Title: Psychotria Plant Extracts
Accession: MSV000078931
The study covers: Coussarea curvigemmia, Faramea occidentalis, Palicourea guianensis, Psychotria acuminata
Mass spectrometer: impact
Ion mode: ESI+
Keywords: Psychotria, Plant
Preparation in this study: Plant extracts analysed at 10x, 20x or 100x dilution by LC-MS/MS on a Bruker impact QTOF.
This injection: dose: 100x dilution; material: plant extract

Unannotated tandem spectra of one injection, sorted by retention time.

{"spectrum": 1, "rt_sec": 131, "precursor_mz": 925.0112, "ions": [[922.0106, 1000], [923.0138, 402], [789.9910, 166], [677.9778, 101], [565.9588, 52], [790.9921, 39], [321.9267, 36], [454.9425, 33], [566.9509, 29], [675.9810, 29], [433.9337, 25], [431.9479, 23], [250.9125, 22], [247.9336, 21], [657.9742, 21], [339.9381, 20], [453.9504, 20]]}

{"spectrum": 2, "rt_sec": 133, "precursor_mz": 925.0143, "ions": [[922.0081, 1000], [923.0162, 327], [789.9905, 125], [677.9743, 78], [790.9897, 55], [565.9686, 51], [657.9743, 47], [321.9246, 33], [453.9477, 25], [563.9568, 25], [678.9724, 22]]}

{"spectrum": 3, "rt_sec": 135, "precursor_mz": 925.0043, "ions": [[922.0118, 1000], [923.0148, 402], [789.9918, 126], [677.9750, 124], [565.9668, 47], [790.9903, 38], [453.9423, 29], [657.9661, 24], [678.9781, 24], [454.9294, 24], [433.9439, 23], [543.9601, 21], [922.2085, 20]]}

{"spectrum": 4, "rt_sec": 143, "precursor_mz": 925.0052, "ions": [[922.0103, 1000], [923.0121, 371], [789.9865, 107], [677.9749, 89], [453.9471, 39], [790.9811, 39], [321.9330, 39], [565.9628, 36], [545.9588, 35], [678.9762, 30], [566.9487, 30], [247.9271, 27], [431.9504, 25], [250.9094, 21], [657.9681, 21]]}

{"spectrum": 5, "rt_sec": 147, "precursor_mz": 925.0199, "ions": [[922.0104, 1000], [923.0145, 402], [789.9928, 154], [677.9751, 111], [565.9551, 60], [454.9420, 59], [790.9830, 57], [321.9319, 43], [566.9774, 35], [341.9359, 31], [678.9764, 29], [545.9588, 26], [433.9416, 25], [453.9550, 25], [791.9777, 23], [543.9611, 23], [655.9579, 21], [658.9606, 21]]}

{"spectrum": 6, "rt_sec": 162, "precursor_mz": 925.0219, "ions": [[922.0087, 1000], [923.0068, 299], [789.9896, 150], [677.9720, 95], [453.9513, 52], [678.9870, 47], [565.9655, 43], [321.9264, 38], [790.9950, 37], [657.9628, 30], [341.9339, 28], [433.9343, 25], [243.9444, 22], [238.9590, 21], [411.9424, 21], [792.0008, 21], [320.9229, 20]]}

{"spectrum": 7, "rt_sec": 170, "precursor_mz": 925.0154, "ions": [[922.0099, 1000], [923.0125, 377], [789.9938, 124], [677.9753, 101], [565.9667, 65], [321.9277, 61], [790.9796, 55], [453.9459, 44], [678.9933, 31], [566.9571, 29], [250.9112, 22], [433.9408, 22]]}

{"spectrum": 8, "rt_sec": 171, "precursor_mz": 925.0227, "ions": [[922.0111, 1000], [923.0139, 416], [677.9733, 115], [789.9968, 110], [565.9612, 54], [321.9318, 36], [545.9537, 34], [566.9576, 33], [453.9486, 24], [923.1514, 23], [451.9541, 22], [350.9633, 22], [790.9922, 22], [299.9262, 21], [678.9785, 20]]}

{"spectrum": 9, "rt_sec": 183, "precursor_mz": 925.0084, "ions": [[922.0106, 1000], [923.0139, 384], [677.9771, 188], [789.9877, 109], [565.9583, 88], [790.9877, 76], [321.9260, 61], [453.9485, 47], [925.0100, 40], [413.9405, 33], [545.9589, 31], [678.9850, 29], [566.9521, 24], [922.2394, 24], [433.9361, 22], [474.9203, 22], [454.9433, 21], [546.9637, 21], [250.9087, 21], [655.9557, 21], [341.9316, 20], [921.2103, 20]]}

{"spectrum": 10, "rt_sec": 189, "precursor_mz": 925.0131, "ions": [[922.0096, 1000], [923.0145, 429], [677.9740, 116], [789.9861, 106], [565.9590, 50], [453.9530, 47], [433.9408, 47], [678.9769, 38], [175.9850, 29], [321.9255, 26], [808.0174, 26], [341.9366, 23], [923.1481, 23], [256.9642, 22], [319.9293, 22], [566.9523, 22], [806.4840, 21], [229.9190, 21], [432.9299, 21], [679.9720, 20], [545.9655, 20]]}

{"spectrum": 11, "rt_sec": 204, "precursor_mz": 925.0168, "ions": [[922.0099, 1000], [923.0115, 330], [789.9844, 153], [677.9742, 85], [565.9608, 49], [790.9854, 47], [678.9816, 40], [321.9257, 28], [454.9364, 24], [545.9479, 22], [792.0105, 22], [453.9496, 22], [341.9308, 21]]}

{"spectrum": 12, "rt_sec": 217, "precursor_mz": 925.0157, "ions": [[922.0117, 1000], [923.0078, 367], [789.9903, 125], [677.9724, 89], [678.9793, 47], [321.9333, 42], [565.9628, 36], [925.0155, 36], [657.9525, 36], [545.9608, 34], [236.9645, 33], [543.9548, 33], [566.9579, 29], [790.9941, 29], [175.9845, 26], [250.9110, 25], [256.9667, 25], [923.1298, 23], [454.9292, 22], [341.9311, 22], [922.3699, 22], [433.9448, 22], [655.9600, 20]]}

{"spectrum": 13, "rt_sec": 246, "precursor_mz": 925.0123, "ions": [[922.0094, 1000], [923.0106, 402], [789.9923, 120], [677.9748, 110], [790.9846, 69], [565.9624, 64], [453.9499, 55], [341.9359, 38], [321.9249, 34], [566.9615, 30], [545.9510, 27], [256.9600, 24], [474.9349, 23], [247.9309, 22], [678.9492, 22], [807.9939, 20]]}

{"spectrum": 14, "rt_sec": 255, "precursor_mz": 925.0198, "ions": [[922.0084, 1000], [923.0156, 433], [677.9761, 108], [789.9847, 97], [321.9288, 64], [565.9622, 49], [319.9357, 35], [679.9698, 33], [453.9515, 32], [678.9781, 30], [545.9633, 30], [791.0029, 29], [238.9622, 26], [657.9705, 24], [342.9236, 23], [212.9139, 23], [923.3000, 22]]}

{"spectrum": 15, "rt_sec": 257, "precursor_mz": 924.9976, "ions": [[922.0109, 1000], [923.0123, 334], [789.9909, 111], [677.9817, 93], [791.0033, 64], [565.9630, 53], [453.9507, 46], [566.9662, 37], [545.9464, 35], [339.9394, 28], [454.9443, 28], [657.9623, 27], [350.9703, 26], [808.0417, 25], [658.9738, 24], [433.9518, 23], [459.2097, 23], [678.9813, 23], [321.9284, 23], [341.9295, 22], [361.9440, 22], [247.9326, 22], [434.9300, 20]]}

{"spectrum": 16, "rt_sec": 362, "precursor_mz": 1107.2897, "ions": [[393.0945, 1000], [375.0878, 717], [163.0383, 568], [273.0762, 455], [301.0689, 314], [376.0874, 289], [275.0511, 230], [403.0755, 215], [165.0547, 205], [271.0605, 189], [463.0950, 178], [421.0996, 168], [419.0678, 166], [391.0762, 160], [205.0473, 158], [274.0794, 158], [404.0907, 150], [139.0404, 146], [519.1183, 146], [573.1458, 137], [683.1730, 137], [259.0640, 133], [547.1295, 123], [409.0888, 121], [511.0924, 115], [247.0529, 109], [272.9261, 109], [437.0887, 109]]}

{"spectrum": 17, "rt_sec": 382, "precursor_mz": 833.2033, "ions": [[163.0402, 1000], [271.0587, 990], [273.0755, 471], [301.0712, 465], [241.0495, 380], [437.0804, 357], [571.1217, 349], [165.0515, 338], [247.0562, 324], [147.0433, 245], [272.0611, 239], [545.1153, 232], [205.0477, 208], [681.1495, 208], [403.0817, 199], [698.1630, 185], [573.1455, 174], [511.0906, 172], [139.0359, 168], [375.0801, 168], [248.0569, 162], [404.0874, 158], [259.0532, 156], [409.0886, 156], [411.1174, 156], [529.1087, 156], [561.1221, 156], [255.0635, 151]]}

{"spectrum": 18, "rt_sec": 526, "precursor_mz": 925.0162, "ions": [[922.0089, 1000], [923.0120, 316], [789.9938, 142], [677.9796, 99], [565.9683, 46], [790.9894, 39], [433.9417, 37], [657.9624, 36], [319.9377, 32], [236.9669, 31], [454.9375, 28], [678.9767, 26], [453.9464, 25], [462.0032, 25], [921.6093, 23], [922.2191, 23], [238.9544, 22], [667.2067, 21]]}

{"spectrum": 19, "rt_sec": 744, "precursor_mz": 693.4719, "ions": [[693.4719, 1000], [311.2917, 125], [357.1691, 84], [324.8422, 78], [611.2004, 77], [128.9189, 75], [241.1011, 74], [303.3460, 72], [312.3133, 72], [380.1410, 71], [430.0054, 71], [226.9567, 69], [586.8453, 69], [663.6502, 69], [120.0925, 68], [179.0799, 66], [637.1202, 63], [657.9302, 63], [375.0822, 62], [594.7986, 62], [167.1431, 60], [288.9244, 59], [300.8898, 59], [485.1927, 57], [500.7918, 57], [414.2178, 56], [584.4129, 56], [159.1158, 54]]}

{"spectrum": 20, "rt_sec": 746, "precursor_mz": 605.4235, "ions": [[605.4211, 1000], [548.5854, 55], [219.1718, 45], [270.8265, 45], [277.2247, 45], [171.1240, 44], [172.0365, 44], [305.1479, 43], [603.3286, 41], [221.1593, 39], [226.9534, 39], [265.9616, 38], [410.7820, 38], [129.9832, 36], [350.2555, 35], [497.0532, 35], [602.9766, 35], [320.2918, 33], [295.2238, 31], [487.3433, 31], [184.8891, 28]]}

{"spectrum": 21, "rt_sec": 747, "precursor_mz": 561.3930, "ions": [[561.3950, 1000], [184.8900, 101], [427.3969, 60], [430.6702, 55], [371.1953, 51], [497.3505, 50], [365.4429, 49], [402.2267, 48], [416.3026, 48], [506.0749, 48], [163.1175, 47], [394.3975, 47], [489.4458, 47], [150.8116, 46], [360.2602, 46], [496.3479, 46], [220.9226, 45], [443.2009, 45], [220.1777, 43], [430.9016, 43], [308.2780, 42], [224.1917, 41], [307.1643, 41], [268.1636, 40], [559.1432, 40], [223.2807, 39], [495.9622, 39], [533.0064, 39]]}

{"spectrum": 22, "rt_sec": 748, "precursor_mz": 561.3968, "ions": [[561.3972, 1000], [379.8266, 67], [558.1315, 67], [164.9298, 64], [272.7360, 64], [185.8926, 60], [205.1310, 60], [275.8444, 57], [505.2824, 57], [425.0258, 56], [207.0539, 53], [161.0220, 52], [435.9524, 52], [357.1426, 48], [559.5148, 48], [289.1746, 45], [394.8678, 45], [423.7998, 45], [442.1747, 44], [392.7074, 43], [516.5607, 43]]}

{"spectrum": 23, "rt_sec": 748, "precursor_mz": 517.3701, "ions": [[517.3691, 1000], [128.9527, 87], [385.1750, 87], [184.8926, 85], [216.9908, 78], [134.9354, 72], [495.5763, 72], [135.0787, 70], [283.2652, 70], [402.2464, 70], [423.8531, 62], [447.2869, 60], [265.9615, 58], [226.9536, 57], [360.3205, 57], [478.7562, 57], [333.2940, 55], [389.2533, 55]]}

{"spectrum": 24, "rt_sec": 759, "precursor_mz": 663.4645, "ions": [[663.4628, 1000], [368.7909, 60], [316.1342, 52], [507.7730, 50], [200.9422, 45], [284.8116, 45], [311.3046, 45], [352.8863, 45], [439.2165, 45], [246.8773, 44], [415.3203, 44], [639.5741, 44], [332.8763, 42], [407.3360, 42], [153.9786, 41], [216.9204, 40], [514.4685, 40], [349.2764, 39], [420.8590, 39], [511.4057, 39], [252.8784, 38], [474.9056, 38], [661.5352, 38], [272.0889, 37], [375.9537, 37], [585.8427, 37], [600.4425, 37], [312.2921, 36]]}

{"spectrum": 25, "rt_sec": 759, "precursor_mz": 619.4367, "ions": [[619.4404, 1000], [129.9809, 56], [353.8329, 44], [185.1444, 41], [350.2851, 41], [569.6018, 39], [128.9505, 38], [581.5775, 38], [155.0672, 38], [248.1078, 38], [128.1426, 35], [617.4575, 35], [333.9521, 34], [616.7187, 34], [122.1008, 33], [393.2085, 33], [582.5282, 33], [617.1043, 33], [331.7770, 32], [443.6743, 32], [539.1951, 32], [145.9675, 31], [176.2149, 31], [200.9592, 31], [226.9416, 31], [350.8217, 30], [352.3668, 28], [410.8786, 28]]}

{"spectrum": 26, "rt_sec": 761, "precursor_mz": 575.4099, "ions": [[575.4130, 1000], [371.1664, 37], [232.9627, 33], [482.8762, 27], [449.2213, 27], [524.0973, 26], [262.1356, 26], [429.0772, 25], [532.3126, 25], [313.6901, 24], [231.9249, 23], [464.3687, 22], [511.4574, 22], [185.1228, 21], [468.0731, 21], [571.4988, 21], [548.1192, 20], [573.4274, 20], [234.0272, 19], [375.2017, 19], [531.7618, 19], [353.0621, 19], [448.2178, 19], [509.1868, 19], [287.0025, 18], [389.1736, 18], [425.7484, 18], [513.4804, 18]]}

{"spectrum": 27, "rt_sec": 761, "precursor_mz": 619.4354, "ions": [[619.4361, 1000], [546.2849, 110], [456.3957, 108], [617.4604, 108], [347.0742, 96], [129.9832, 92], [200.9488, 86], [553.4348, 86], [617.3318, 86], [336.9157, 82], [476.4467, 82], [158.9632, 80], [464.2529, 80], [485.0918, 78], [617.4061, 78], [478.8696, 70], [280.8853, 65]]}

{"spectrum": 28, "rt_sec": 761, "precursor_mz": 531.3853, "ions": [[531.3857, 1000], [529.3412, 91], [285.0233, 68], [291.8648, 60], [245.0793, 59], [460.9267, 59], [529.1285, 59], [296.8572, 58], [102.0934, 52], [363.8769, 52], [382.9635, 52], [158.9672, 51], [274.7481, 51], [529.3778, 50], [520.5084, 47], [226.9626, 46], [395.2081, 46], [483.6857, 46], [314.0956, 45], [522.7495, 42]]}

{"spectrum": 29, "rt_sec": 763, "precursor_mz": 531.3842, "ions": [[531.3840, 1000], [262.9320, 53], [528.7642, 52], [363.7401, 46], [200.9579, 44], [289.1170, 44], [226.9536, 44], [529.3843, 43], [312.2921, 42], [528.1968, 42], [313.2953, 41], [514.3511, 39], [529.7212, 39], [521.5623, 35], [194.9110, 34], [384.4683, 34], [429.3905, 34], [460.8112, 34], [528.4073, 34], [158.9661, 34], [214.1591, 34], [416.0060, 34], [285.1139, 33], [347.8569, 33], [504.3344, 32], [445.6930, 31], [527.9178, 31], [527.9681, 31]]}

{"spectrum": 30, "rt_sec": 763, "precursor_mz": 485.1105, "ions": [[485.1125, 1000], [344.8935, 417], [173.1293, 383], [244.0241, 375], [213.1554, 367], [383.2049, 367], [133.0806, 350], [332.2194, 325], [414.9390, 325], [425.9701, 317], [146.0998, 308], [324.7740, 300], [425.2351, 292], [285.0770, 275], [380.3621, 267], [483.3485, 267]]}

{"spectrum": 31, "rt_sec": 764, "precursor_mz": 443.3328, "ions": [[443.3322, 1000], [398.1253, 81], [284.9895, 60], [370.9534, 59], [111.0518, 56], [156.1346, 56], [301.7361, 56], [429.9473, 53], [381.2086, 51], [317.1221, 50], [398.2524, 47], [232.0976, 44], [441.3022, 44], [425.4319, 42], [107.0840, 41], [421.7412, 41]]}

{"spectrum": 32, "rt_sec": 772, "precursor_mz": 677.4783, "ions": [[677.4752, 1000], [226.9506, 162], [551.6519, 131], [271.1113, 126], [524.8216, 115], [200.9559, 111], [158.9576, 104], [262.0902, 102], [294.0994, 100], [295.1824, 98], [175.0173, 95], [324.2431, 95], [362.9280, 91], [184.9061, 89], [268.8694, 89], [449.9003, 89], [185.8817, 86], [317.9200, 84], [465.7761, 84], [674.4916, 84], [242.9277, 82], [668.6376, 80], [271.9738, 78], [433.3338, 78], [337.0287, 75], [350.2700, 75], [639.3220, 73]]}

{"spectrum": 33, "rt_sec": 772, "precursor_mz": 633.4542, "ions": [[633.4529, 1000], [226.9517, 305], [158.9644, 129], [581.2335, 78], [599.4086, 73], [362.9212, 56], [146.0853, 49], [301.1927, 49], [159.9729, 48], [216.9232, 48], [348.9303, 48], [184.8925, 47], [363.8500, 47], [374.3229, 47], [582.2396, 47], [272.9890, 46], [276.9760, 46], [320.8509, 46], [132.0951, 45], [460.1490, 43], [193.0702, 42], [525.0314, 42], [226.8755, 41], [631.4435, 41], [545.3544, 40], [550.3671, 40], [305.1719, 39], [426.8370, 39]]}

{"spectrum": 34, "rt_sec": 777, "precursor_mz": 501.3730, "ions": [[501.3735, 1000], [158.9658, 120], [365.0130, 97], [184.8951, 94], [300.2687, 76], [443.9260, 70], [493.7174, 70], [324.0249, 68], [467.2812, 68], [185.8845, 67], [420.0919, 67], [169.1070, 66], [226.9496, 64], [369.2001, 61], [162.9345, 60], [387.1777, 57], [433.4171, 54], [366.8977, 53], [367.6606, 51], [129.9946, 48], [231.9250, 48], [171.0954, 47], [441.2755, 47], [484.2768, 46]]}

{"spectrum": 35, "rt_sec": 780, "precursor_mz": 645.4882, "ions": [[645.4890, 1000], [642.4318, 160], [581.6870, 99], [605.4313, 97], [362.9391, 91], [372.1789, 89], [625.0544, 87], [418.2167, 86], [371.1575, 84], [226.9498, 80], [642.9402, 76], [642.6219, 74], [313.1857, 69], [158.9599, 67], [243.9211, 65], [621.5165, 65], [541.3871, 63], [230.9949, 61], [577.4752, 61], [532.6791, 59], [612.0114, 59], [643.4535, 46]]}

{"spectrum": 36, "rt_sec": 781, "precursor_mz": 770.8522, "ions": [[226.9517, 1000], [158.9629, 541], [362.9250, 282], [294.9375, 138], [430.9120, 138], [768.8428, 138], [595.1959, 119], [295.2404, 113], [200.0430, 111], [211.1462, 105], [458.8645, 105], [231.2129, 103], [335.2623, 103], [331.0628, 97], [366.9009, 93], [343.1802, 91], [748.1453, 91], [268.2675, 89], [324.0136, 89], [209.0719, 86], [214.9869, 86], [312.9357, 86], [450.2209, 86], [448.2467, 84], [585.1918, 84], [625.3582, 84], [274.1542, 82], [738.9571, 82]]}

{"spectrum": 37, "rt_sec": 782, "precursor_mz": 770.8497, "ions": [[226.9496, 1000], [158.9635, 387], [159.9660, 117], [430.9001, 105], [294.9426, 103], [362.9278, 97], [385.1589, 86], [681.4147, 86], [264.9235, 85], [223.1227, 83], [225.0115, 83], [354.8890, 82], [109.1056, 79], [252.8798, 79], [435.2415, 77], [154.9654, 74], [287.8456, 73], [351.2949, 73], [437.2411, 73], [706.4648, 73], [737.9889, 73], [137.1312, 71], [109.0287, 70], [175.1463, 70], [211.1086, 70], [432.3302, 70], [121.1021, 68], [128.9639, 67]]}

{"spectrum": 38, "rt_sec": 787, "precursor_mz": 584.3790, "ions": [[584.3785, 1000], [582.4506, 107], [122.1008, 96], [142.1596, 86], [158.9615, 86], [223.1407, 81], [252.8736, 77], [500.4797, 77], [557.2805, 77], [122.0700, 74], [445.2643, 74], [288.2242, 70], [502.3382, 70], [301.2083, 69], [406.2920, 69], [409.7455, 69], [226.7706, 67], [582.8534, 67], [300.3168, 65], [335.2225, 65], [492.9787, 65], [299.2962, 64], [303.2210, 64], [128.9527, 62], [301.1417, 62], [329.2500, 62], [382.2274, 62], [578.4902, 62]]}

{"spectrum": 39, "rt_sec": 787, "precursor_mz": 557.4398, "ions": [[301.2113, 1000], [557.4416, 482], [408.9763, 182], [421.2181, 176], [189.1166, 166], [493.2704, 160], [542.5368, 160], [223.8488, 150], [543.3716, 143], [221.1147, 140], [304.3346, 134], [265.1635, 130], [183.9195, 124], [347.1777, 124], [465.3596, 121], [551.2920, 121], [383.3294, 117], [459.2657, 117], [365.1534, 114], [539.1948, 114], [351.2392, 104], [525.1500, 104], [529.9637, 104], [302.2195, 98], [391.2723, 94]]}

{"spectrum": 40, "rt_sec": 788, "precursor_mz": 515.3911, "ions": [[515.3912, 1000], [513.4133, 156], [146.1046, 45], [482.3250, 43], [124.0837, 40], [513.2636, 35], [123.1057, 34], [339.2173, 34], [285.0197, 33], [112.1178, 32], [208.8103, 32], [175.0331, 32], [505.8192, 31], [483.6722, 30], [128.9549, 29], [450.3522, 29], [507.7414, 29], [152.1931, 28], [176.0959, 28], [386.3632, 28], [407.2595, 27], [452.7883, 27], [152.0581, 26], [471.4678, 26], [432.7706, 26], [506.6835, 26], [509.0967, 25]]}

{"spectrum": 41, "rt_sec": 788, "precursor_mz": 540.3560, "ions": [[540.3521, 1000], [538.4377, 136], [226.9556, 116], [265.9623, 112], [507.3037, 103], [339.7307, 83], [201.0748, 81], [129.9895, 77], [503.3201, 75], [523.2953, 72], [268.9364, 67], [535.4717, 66], [281.2921, 62], [458.3278, 62], [95.0906, 61], [299.2657, 61], [518.3398, 61], [537.3939, 59], [237.0970, 58], [456.3231, 58], [524.3977, 58], [377.2939, 56], [410.2815, 56], [537.7816, 56], [135.0024, 53], [471.0692, 53], [535.3013, 53], [268.9592, 52]]}

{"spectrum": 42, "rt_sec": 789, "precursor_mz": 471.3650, "ions": [[471.3654, 1000], [469.3851, 185], [449.5163, 51], [172.9539, 50], [145.9602, 48], [264.8881, 48], [461.2982, 48], [283.0273, 45], [158.9877, 43], [129.9922, 42], [326.1526, 42], [464.1968, 40], [333.9373, 39], [300.0513, 38], [400.1811, 38], [392.2853, 37], [405.0093, 37], [197.9738, 36], [255.2180, 36], [255.0781, 35], [369.1463, 35], [454.8957, 34], [137.0101, 33], [204.2311, 33], [398.4073, 32], [452.3480, 32], [461.1914, 31]]}

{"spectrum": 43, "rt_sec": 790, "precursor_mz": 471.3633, "ions": [[471.3650, 1000], [469.3812, 281], [342.3404, 58], [461.6960, 56], [221.0762, 44], [451.3242, 44], [129.9877, 42], [261.1310, 42], [173.1188, 41], [206.0784, 41], [276.7011, 41], [344.3097, 40], [436.8337, 40], [450.0904, 39], [455.2651, 39], [200.8660, 37], [371.3101, 37], [311.1289, 36], [118.9978, 34], [361.8218, 34], [429.2749, 34], [116.0569, 33], [158.9676, 33], [326.8144, 33], [413.0235, 33], [172.1191, 32], [197.9739, 32], [282.3112, 32]]}

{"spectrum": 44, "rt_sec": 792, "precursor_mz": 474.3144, "ions": [[474.3124, 1000], [471.3593, 161], [224.8654, 127], [336.9483, 125], [472.3626, 122], [135.0032, 120], [158.9588, 117], [164.1102, 115], [188.8239, 106], [271.1113, 106], [406.3201, 103], [173.1266, 98], [435.2418, 98], [193.0813, 96], [200.9547, 96], [370.1297, 96], [472.2416, 96], [320.7868, 86], [472.4795, 86], [172.1161, 79], [405.9310, 77]]}

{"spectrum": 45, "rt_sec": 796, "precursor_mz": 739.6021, "ions": [[381.2978, 1000], [382.2997, 257], [226.9502, 164], [265.9564, 145], [585.3272, 64], [504.3164, 61], [299.0730, 58], [584.8651, 54], [705.0063, 53], [197.9742, 52], [266.9589, 52], [725.4669, 51], [294.9261, 48], [467.8232, 48], [107.9653, 47], [159.9755, 47], [385.3429, 45], [571.2702, 44], [197.2185, 43], [200.9507, 43], [223.1110, 43], [333.9496, 43], [401.9151, 42], [526.8757, 42], [158.9616, 41], [177.0481, 41], [381.3466, 41], [240.8692, 40]]}

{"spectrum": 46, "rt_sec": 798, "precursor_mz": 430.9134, "ions": [[158.9646, 1000], [226.9500, 670], [311.2959, 221], [228.9517, 141], [227.0739, 104], [160.9612, 98], [387.2908, 98], [189.1467, 94], [159.9729, 92], [165.1802, 92], [173.1109, 92], [172.8125, 88], [181.9866, 84], [160.9941, 82], [363.2124, 82], [428.3268, 80], [312.3082, 78], [312.2813, 76], [146.0660, 74], [172.1161, 74], [159.1106, 72], [113.8737, 70], [428.2897, 70], [312.2075, 68], [429.2623, 68], [429.3148, 66]]}

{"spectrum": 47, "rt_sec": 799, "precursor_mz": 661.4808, "ions": [[661.4828, 1000], [184.8876, 171], [162.9428, 98], [405.2332, 95], [639.4171, 92], [524.1876, 90], [279.8117, 88], [545.4655, 86], [463.2491, 81], [129.9857, 78], [158.9736, 78], [222.0625, 74], [242.9306, 74], [173.1003, 73], [318.9284, 71], [166.0997, 69], [298.9046, 69], [659.4497, 69], [265.9806, 67], [472.3536, 67], [98.1069, 66], [433.1097, 66], [172.1143, 64], [555.5522, 64], [226.9498, 62], [386.1790, 62], [471.1000, 60], [517.1890, 60]]}

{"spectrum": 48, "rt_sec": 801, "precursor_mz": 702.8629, "ions": [[226.9507, 1000], [158.9639, 554], [362.9303, 144], [336.9159, 79], [145.9821, 76], [220.1659, 76], [202.2395, 72], [634.1689, 69], [253.8877, 68], [699.4912, 68], [212.1543, 65], [699.9269, 64], [226.8878, 62], [685.9957, 62], [406.8824, 59], [498.9053, 59], [184.8901, 58], [700.4763, 58], [429.2754, 57], [472.4498, 57], [541.1245, 57], [635.4387, 57], [106.9009, 55], [202.1234, 55], [663.1224, 55], [227.9599, 54], [612.5644, 54], [634.1171, 54]]}

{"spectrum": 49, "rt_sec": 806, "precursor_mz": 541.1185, "ions": [[541.1213, 1000], [242.9400, 109], [344.9486, 98], [449.2629, 96], [223.0633, 92], [417.0414, 92], [373.7646, 90], [200.9533, 88], [285.0416, 88], [285.2817, 88], [400.9936, 86], [281.0551, 83], [401.0533, 81], [266.0164, 79], [184.8870, 77], [318.2855, 77], [347.9716, 77], [497.3853, 77], [149.0445, 75], [493.2127, 75], [283.0524, 71], [344.9782, 71], [132.9910, 69], [157.0885, 69], [158.9650, 69], [243.9430, 69], [299.1554, 69], [402.8290, 69]]}
